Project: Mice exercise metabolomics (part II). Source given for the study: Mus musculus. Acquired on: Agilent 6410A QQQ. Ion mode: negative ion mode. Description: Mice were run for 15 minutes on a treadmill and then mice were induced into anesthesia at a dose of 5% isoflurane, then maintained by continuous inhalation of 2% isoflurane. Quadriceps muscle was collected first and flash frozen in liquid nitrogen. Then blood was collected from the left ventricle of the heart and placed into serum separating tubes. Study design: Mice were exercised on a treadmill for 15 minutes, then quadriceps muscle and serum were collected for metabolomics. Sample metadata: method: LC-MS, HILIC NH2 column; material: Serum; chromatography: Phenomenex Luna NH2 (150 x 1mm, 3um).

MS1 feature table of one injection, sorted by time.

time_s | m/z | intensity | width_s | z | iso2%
1410 | 259.927 | 1.7e3 | 20 | - | -
1410 | 283.269 | 1.5e3 | 7 | - | -
1410 | 255.825 | 1.1e3 | 50 | - | -
1410 | 116.964 | 9.3e2 | 10 | - | -
1410 | 198.959 | 8.9e2 | 8 | - | -
1411 | 214.917 | 1.8e3 | 49 | - | -
1412 | 136.939 | 3.4e3 | 10 | - | -
1412 | 249.043 | 2.0e3 | 20 | - | -
1412 | 197.811 | 1.6e3 | 50 | - | -
1412 | 196.910 | 1.4e3 | 17 | - | -
1412 | 191.022 | 1.4e3 | 16 | - | -
1413 | 364.893 | 2.8e3 | 137 | - | -
1413 | 160.848 | 1.3e3 | 7 | - | -
1414 | 287.915 | 2.6e3 | 39 | - | -
1414 | 257.822 | 1.3e3 | 14 | - | -
1415 | 136.944 | 3.6e3 | 10 | - | -
1415 | 518.851 | 1.1e3 | 44 | - | -
1416 | 312.917 | 4.5e3 | 6 | - | -
1416 | 257.931 | 2.1e3 | 27 | - | -
1416 | 285.106 | 1.2e3 | 13 | - | -
1416 | 195.820 | 1.1e3 | 11 | - | -
1417 | 174.960 | 2.9e3 | 54 | - | -
1417 | 311.912 | 1.5e3 | 17 | - | -
1418 | 174.963 | 2.6e3 | 6 | - | -
1418 | 311.917 | 1.5e3 | 13 | - | -
1418 | 397.872 | 9.3e2 | 11 | - | -
1419 | 209.942 | 1.6e3 | 9 | - | -
1419 | 191.025 | 1.1e3 | 8 | - | -
1419 | 198.962 | 1.0e3 | 7 | - | -
1419 | 414.880 | 1.0e3 | 49 | - | -
1419 | 219.853 | 8.6e2 | 17 | - | -
1421 | 197.814 | 1.5e3 | 9 | - | -
1421 | 313.918 | 1.3e3 | 13 | - | -
1421 | 255.831 | 1.2e3 | 9 | - | -
1421 | 487.284 | 1.0e3 | 26 | - | -
1421 | 143.113 | 9.0e2 | 20 | - | -
1422 | 313.911 | 1.3e3 | 37 | - | -
1422 | 370.874 | 8.9e2 | 19 | - | -
1423 | 257.927 | 2.1e3 | 15 | - | -
1423 | 287.914 | 1.9e3 | 10 | - | -
1423 | 155.950 | 1.5e3 | 19 | - | -
1423 | 193.059 | 1.1e3 | 26 | - | -
1423 | 442.873 | 8.7e2 | 43 | - | -
1424 | 259.924 | 1.9e3 | 19 | - | -
1424 | 260.927 | 1.1e3 | 8 | - | -
1424 | 325.024 | 1.1e3 | 18 | - | -
1425 | 310.906 | 2.3e3 | 29 | - | -
1425 | 440.874 | 1.6e3 | 10 | - | -
1425 | 272.888 | 1.3e3 | 46 | - | -
1425 | 290.907 | 9.9e2 | 9 | - | -
1426 | 534.812 | 9.7e2 | 34 | - | -
1426 | 293.895 | 8.7e2 | 7 | - | -
1427 | 249.039 | 1.5e3 | 10 | - | -
1427 | 196.908 | 1.3e3 | 50 | - | -
1428 | 474.845 | 1.4e3 | 74 | - | -
1428 | 195.814 | 1.4e3 | 17 | - | -
1428 | 261.062 | 1.3e3 | 38 | - | -
1428 | 283.266 | 1.2e3 | 24 | - | -
1428 | 208.077 | 1.1e3 | 23 | - | -
1429 | 255.237 | 3.0e3 | 37 | 1 | -
1429 | 199.001 | 1.3e3 | 31 | - | -
1429 | 414.882 | 1.1e3 | 7 | - | -
1429 | 198.957 | 1.1e3 | 9 | - | -
1430 | 331.923 | 9.6e2 | 32 | - | -
1431 | 247.044 | 3.9e3 | 29 | - | -
1432 | 318.890 | 9.1e2 | 15 | - | -
1434 | 285.104 | 1.2e3 | 10 | - | -
1434 | 352.863 | 1.0e3 | 12 | - | -
1434 | 248.975 | 9.6e2 | 9 | - | -
1435 | 272.889 | 1.5e3 | 21 | - | -
1435 | 162.845 | 1.2e3 | 14 | - | -
1435 | 198.961 | 1.1e3 | 17 | - | -
1435 | 211.937 | 9.3e2 | 15 | - | -
1436 | 156.949 | 1.3e3 | 61 | - | -
1436 | 806.989 | 8.9e2 | 52 | - | -
1437 | 209.938 | 2.1e3 | 19 | - | -
1437 | 249.043 | 1.7e3 | 17 | - | -
1437 | 397.870 | 1.1e3 | 18 | - | -
1437 | 380.908 | 9.9e2 | 42 | - | -
1438 | 259.928 | 1.8e3 | 18 | - | -
1438 | 191.027 | 1.3e3 | 9 | - | -
1438 | 157.130 | 1.1e3 | 13 | - | -
1439 | 292.896 | 3.3e3 | 88 | - | -
1439 | 338.902 | 1.7e3 | 82 | - | -
1439 | 160.846 | 1.3e3 | 39 | - | -
1439 | 297.828 | 1.2e3 | 55 | - | -
1440 | 136.940 | 3.7e3 | 36 | - | -
1440 | 132.941 | 8.9e2 | 30 | - | -
1441 | 311.912 | 1.5e3 | 13 | - | -
1441 | 276.935 | 1.5e3 | 13 | - | -
1442 | 233.932 | 3.0e3 | 12 | - | -
1442 | 257.929 | 2.6e3 | 20 | - | -
1442 | 310.907 | 2.1e3 | 23 | - | -
1443 | 247.044 | 3.6e3 | 8 | - | -
1443 | 173.961 | 3.1e3 | 36 | - | -
1443 | 283.267 | 1.2e3 | 17 | - | -
1443 | 208.074 | 1.2e3 | 17 | - | -
1444 | 261.060 | 1.4e3 | 26 | - | -
1444 | 274.884 | 1.3e3 | 45 | - | -
1444 | 59.017 | 9.8e2 | 29 | - | -
1445 | 261.064 | 1.3e3 | 12 | - | -
1445 | 503.283 | 8.9e2 | 8 | - | -
1446 | 332.923 | 1.8e3 | 11 | - | -
1446 | 191.024 | 1.1e3 | 13 | - | -
1446 | 199.808 | 8.7e2 | 19 | - | -
1447 | 234.924 | 3.0e3 | 12 | - | -
1447 | 255.237 | 2.9e3 | 20 | - | -
1447 | 249.041 | 1.7e3 | 16 | - | -
1447 | 518.852 | 1.0e3 | 38 | - | -
1449 | 338.898 | 1.6e3 | 14 | - | -
1449 | 197.812 | 1.5e3 | 29 | - | -
1449 | 289.914 | 1.2e3 | 23 | - | -
1449 | 157.126 | 1.0e3 | 13 | - | -
1450 | 414.879 | 1.1e3 | 20 | - | -
1451 | 330.923 | 3.5e3 | 77 | - | -
1451 | 274.884 | 1.0e3 | 6 | - | -
1451 | 230.919 | 9.4e2 | 72 | - | -
1452 | 332.917 | 1.4e3 | 6 | - | -
1452 | 162.842 | 1.1e3 | 12 | - | -
1452 | 325.023 | 1.0e3 | 13 | - | -
1453 | 198.957 | 1.0e3 | 17 | - | -
1454 | 396.869 | 3.7e3 | 107 | - | -
1456 | 332.922 | 1.6e3 | 8 | - | -
1457 | 335.907 | 2.0e3 | 35 | - | -
1458 | 292.900 | 3.2e3 | 11 | - | -
1458 | 214.922 | 1.9e3 | 9 | - | -
1459 | 176.053 | 1.6e3 | 11 | - | -
1459 | 325.029 | 9.7e2 | 9 | - | -
1460 | 162.847 | 1.0e3 | 15 | - | -
1461 | 173.966 | 3.0e3 | 11 | - | -
1461 | 335.911 | 1.7e3 | 6 | - | -
1461 | 311.917 | 1.4e3 | 15 | - | -
1463 | 199.006 | 1.1e3 | 36 | - | -
1464 | 197.815 | 1.3e3 | 10 | - | -
1464 | 260.924 | 1.2e3 | 24 | - | -
1464 | 331.925 | 1.2e3 | 28 | - | -
1464 | 162.842 | 1.1e3 | 21 | - | -
1465 | 174.962 | 2.7e3 | 15 | - | -
1465 | 276.938 | 1.4e3 | 59 | - | -
1465 | 198.961 | 1.2e3 | 10 | - | -
1466 | 982.997 | 1.5e3 | 100 | - | -
1466 | 272.888 | 1.4e3 | 28 | - | -
1466 | 248.978 | 1.1e3 | 28 | - | -
1466 | 186.977 | 1.1e3 | 36 | - | -
1467 | 119.035 | 2.5e3 | 51 | - | -
1467 | 155.951 | 1.7e3 | 46 | - | -
1468 | 233.928 | 3.2e3 | 21 | - | -
1468 | 176.050 | 1.6e3 | 11 | - | -
1468 | 191.025 | 1.2e3 | 12 | - | -
1468 | 534.812 | 9.6e2 | 45 | - | -
1468 | 558.067 | 8.8e2 | 38 | - | -
1469 | 335.906 | 2.3e3 | 19 | - | -
1469 | 116.968 | 1.1e3 | 49 | - | -
1470 | 337.903 | 2.1e3 | 68 | - | -
1470 | 487.285 | 1.1e3 | 8 | - | -
1470 | 518.853 | 9.8e2 | 22 | 1 | -
1470 | 199.809 | 9.2e2 | 11 | - | -
1471 | 249.041 | 1.8e3 | 27 | - | -
1471 | 397.868 | 1.2e3 | 43 | - | -
1471 | 230.920 | 1.2e3 | 30 | - | -
1471 | 370.870 | 9.5e2 | 47 | - | -
1472 | 287.916 | 2.1e3 | 21 | - | -
1472 | 311.912 | 2.1e3 | 16 | - | -
1472 | 196.909 | 1.2e3 | 20 | - | -
1472 | 199.002 | 9.6e2 | 14 | - | -
1473 | 160.847 | 1.2e3 | 68 | - | -
1473 | 59.018 | 1.0e3 | 33 | - | -
1473 | 325.022 | 9.3e2 | 15 | - | -
1474 | 330.923 | 3.5e3 | 63 | - | -
1474 | 314.907 | 2.3e3 | 7 | - | -
1474 | 283.271 | 1.5e3 | 60 | - | -
1474 | 257.821 | 9.4e2 | 6 | - | -
1474 | 398.868 | 9.3e2 | 48 | - | -
1474 | 116.965 | 9.2e2 | 19 | - | -
1475 | 197.811 | 1.4e3 | 21 | - | -
1475 | 366.890 | 1.3e3 | 54 | - | -
1477 | 285.102 | 1.3e3 | 24 | - | -
1477 | 414.881 | 9.6e2 | 50 | - | -
1478 | 274.885 | 1.1e3 | 14 | - | -
1478 | 329.925 | 1.1e3 | 13 | - | -
1478 | 194.940 | 9.3e2 | 8 | - | -
1479 | 234.926 | 3.0e3 | 28 | - | -
1479 | 191.024 | 1.1e3 | 11 | - | -
1480 | 255.236 | 2.9e3 | 11 | - | -
1480 | 214.919 | 1.8e3 | 31 | - | -
1480 | 261.064 | 1.4e3 | 21 | - | -
1482 | 156.952 | 1.4e3 | 16 | - | -
1482 | 186.979 | 1.0e3 | 20 | - | -
1482 | 331.927 | 9.8e2 | 6 | - | -
1483 | 314.912 | 2.3e3 | 14 | - | -
1483 | 440.877 | 1.8e3 | 158 | - | -
1483 | 313.913 | 1.5e3 | 23 | - | -
1483 | 306.083 | 1.2e3 | 12 | - | -
1483 | 199.005 | 1.1e3 | 55 | - | -
1484 | 257.826 | 1.2e3 | 22 | - | -
1484 | 370.874 | 8.9e2 | 14 | - | -
1484 | 352.862 | 8.8e2 | 39 | - | -
1485 | 259.923 | 1.6e3 | 11 | - | -
1485 | 155.954 | 1.5e3 | 13 | - | -
1485 | 285.106 | 1.4e3 | 14 | - | -
